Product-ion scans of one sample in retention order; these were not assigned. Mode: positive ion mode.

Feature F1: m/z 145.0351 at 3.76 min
[
pic 81.0144 / 104
pic 90.0196 / 71
pic 97.0076 / 111
pic 100.1120 / 92
pic 122.0192 / 999
]

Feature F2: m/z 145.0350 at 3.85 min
[
pic 81.0144 / 112
pic 90.0196 / 76
pic 97.0076 / 111
pic 100.1120 / 95
pic 122.0192 / 999
pic 145.0353 / 32
]

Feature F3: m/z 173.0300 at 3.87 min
[
pic 99.0033 / 122
pic 100.1121 / 41
pic 122.0192 / 621
pic 132.0035 / 157
pic 150.0142 / 999
pic 173.0300 / 33
]

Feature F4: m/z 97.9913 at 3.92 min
[
pic 79.9007 / 649
pic 80.0416 / 576
pic 88.9595 / 535
pic 97.9917 / 999
]

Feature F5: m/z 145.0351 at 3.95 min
[
pic 81.0145 / 102
pic 90.0196 / 66
pic 97.0077 / 111
pic 100.1121 / 92
pic 122.0193 / 999
pic 145.0353 / 31
]

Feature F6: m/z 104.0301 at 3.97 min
[
pic 78.9684 / 39
pic 81.0145 / 999
pic 90.0197 / 664
]

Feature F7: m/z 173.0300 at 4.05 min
[
pic 99.0033 / 123
pic 100.1120 / 33
pic 122.0193 / 623
pic 132.0036 / 140
pic 150.0142 / 999
]

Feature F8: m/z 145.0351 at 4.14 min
[
pic 81.0145 / 132
pic 90.0196 / 73
pic 97.0077 / 111
pic 100.1121 / 98
pic 122.0193 / 999
pic 145.0352 / 35
]

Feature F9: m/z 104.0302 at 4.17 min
[
pic 78.9685 / 31
pic 81.0145 / 999
pic 90.0197 / 591
pic 99.0251 / 45
]

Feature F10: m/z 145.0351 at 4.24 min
[
pic 81.0145 / 122
pic 90.0196 / 70
pic 97.0076 / 109
pic 100.1120 / 99
pic 122.0192 / 999
pic 145.0353 / 33
]

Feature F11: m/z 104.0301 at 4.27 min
[
pic 78.9686 / 31
pic 81.0144 / 999
pic 90.0196 / 700
]

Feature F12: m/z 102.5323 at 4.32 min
[
pic 79.0180 / 999
pic 88.0232 / 472
]

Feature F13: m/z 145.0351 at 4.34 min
[
pic 81.0144 / 115
pic 90.0196 / 63
pic 97.0076 / 109
pic 100.1120 / 93
pic 122.0192 / 999
pic 145.0352 / 32
]

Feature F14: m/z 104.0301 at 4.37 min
[
pic 78.9685 / 50
pic 81.0145 / 999
pic 90.0196 / 641
]

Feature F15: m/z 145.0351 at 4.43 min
[
pic 81.0144 / 127
pic 90.0196 / 72
pic 97.0076 / 108
pic 100.1120 / 94
pic 109.1012 / 30
pic 122.0192 / 999
pic 145.0351 / 34
]

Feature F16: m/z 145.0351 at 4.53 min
[
pic 81.0144 / 125
pic 90.0196 / 85
pic 97.0076 / 117
pic 100.1121 / 95
pic 122.0192 / 999
pic 145.0352 / 38
]

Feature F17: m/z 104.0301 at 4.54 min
[
pic 81.0144 / 999
pic 90.0196 / 805
pic 99.0250 / 35
]

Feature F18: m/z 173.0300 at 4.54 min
[
pic 97.0076 / 33
pic 99.0032 / 118
pic 122.0192 / 620
pic 132.0034 / 143
pic 150.0141 / 999
pic 173.0299 / 30
]

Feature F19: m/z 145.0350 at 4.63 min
[
pic 81.0145 / 127
pic 90.0196 / 70
pic 97.0076 / 120
pic 100.1120 / 106
pic 122.0192 / 999
pic 145.0352 / 34
]

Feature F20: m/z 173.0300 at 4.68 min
[
pic 97.0076 / 31
pic 99.0033 / 121
pic 100.1120 / 34
pic 122.0192 / 655
pic 132.0035 / 137
pic 150.0142 / 999
pic 173.0300 / 39
]

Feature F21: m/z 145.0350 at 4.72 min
[
pic 81.0144 / 131
pic 90.0196 / 75
pic 97.0076 / 115
pic 100.1120 / 102
pic 122.0192 / 999
pic 145.0351 / 37
]

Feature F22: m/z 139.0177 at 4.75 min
[
pic 92.9861 / 47
pic 93.0701 / 50
pic 97.0647 / 38
pic 97.9913 / 999
pic 111.0444 / 36
pic 111.0805 / 37
pic 111.0919 / 31
pic 113.9638 / 35
pic 116.0019 / 939
pic 134.0124 / 108
]

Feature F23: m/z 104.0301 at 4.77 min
[
pic 78.9684 / 33
pic 81.0145 / 999
pic 90.0196 / 576
pic 99.0250 / 38
]

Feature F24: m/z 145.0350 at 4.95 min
[
pic 81.0144 / 115
pic 90.0196 / 65
pic 97.0076 / 110
pic 100.1120 / 102
pic 122.0192 / 999
pic 145.0352 / 40
]

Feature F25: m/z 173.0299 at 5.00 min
[
pic 99.0032 / 116
pic 100.1121 / 37
pic 122.0192 / 633
pic 132.0035 / 145
pic 150.0141 / 999
pic 173.0298 / 30
]

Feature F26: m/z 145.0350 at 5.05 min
[
pic 81.0145 / 126
pic 90.0196 / 68
pic 97.0076 / 107
pic 100.1120 / 98
pic 122.0192 / 999
pic 145.0351 / 37
]

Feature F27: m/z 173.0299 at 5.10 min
[
pic 99.0033 / 121
pic 100.1121 / 32
pic 122.0192 / 651
pic 132.0035 / 148
pic 150.0142 / 999
pic 173.0301 / 39
]

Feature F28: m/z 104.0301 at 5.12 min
[
pic 78.9685 / 48
pic 81.0145 / 999
pic 90.0196 / 579
pic 99.0251 / 30
]

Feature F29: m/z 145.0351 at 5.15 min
[
pic 81.0145 / 131
pic 90.0196 / 72
pic 97.0076 / 112
pic 100.1121 / 110
pic 122.0192 / 999
pic 145.0353 / 42
]

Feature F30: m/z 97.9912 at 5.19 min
[
pic 87.0040 / 999
]

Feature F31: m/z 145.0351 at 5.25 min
[
pic 81.0144 / 127
pic 90.0196 / 76
pic 97.0076 / 117
pic 100.1120 / 98
pic 122.0192 / 999
pic 145.0351 / 40
]

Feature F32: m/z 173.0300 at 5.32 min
[
pic 99.0032 / 133
pic 100.1120 / 35
pic 122.0192 / 643
pic 132.0035 / 144
pic 150.0141 / 999
pic 173.0304 / 38
]

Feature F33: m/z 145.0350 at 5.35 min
[
pic 81.0144 / 125
pic 90.0196 / 72
pic 97.0076 / 114
pic 100.1120 / 105
pic 122.0192 / 999
pic 145.0352 / 41
]

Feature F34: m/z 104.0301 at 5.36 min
[
pic 78.9684 / 45
pic 81.0144 / 999
pic 90.0196 / 592
pic 99.0253 / 61
]

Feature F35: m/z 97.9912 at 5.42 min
[
pic 97.9913 / 87
pic 98.0601 / 699
pic 98.0712 / 999
pic 98.0963 / 363
]

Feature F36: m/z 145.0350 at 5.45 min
[
pic 81.0145 / 134
pic 90.0196 / 66
pic 97.0076 / 115
pic 100.1120 / 104
pic 122.0192 / 999
pic 145.0352 / 42
]

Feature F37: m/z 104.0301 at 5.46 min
[
pic 81.0144 / 999
pic 90.0196 / 521
]

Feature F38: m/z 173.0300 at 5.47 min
[
pic 97.0075 / 31
pic 99.0033 / 112
pic 100.1121 / 36
pic 122.0192 / 656
pic 132.0035 / 126
pic 150.0142 / 999
pic 173.0301 / 43
]

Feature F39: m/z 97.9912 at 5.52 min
[
pic 77.8723 / 782
pic 79.0543 / 751
pic 81.0700 / 999
]

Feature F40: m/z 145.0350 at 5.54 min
[
pic 81.0145 / 149
pic 90.0196 / 76
pic 97.0076 / 105
pic 100.1121 / 106
pic 122.0192 / 999
pic 145.0353 / 41
]

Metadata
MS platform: Q Exactive
Method: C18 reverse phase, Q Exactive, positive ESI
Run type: blank
Data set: Lab ETNP 2017 and 2018
Tags: DOM, marine metabolomes
MassIVE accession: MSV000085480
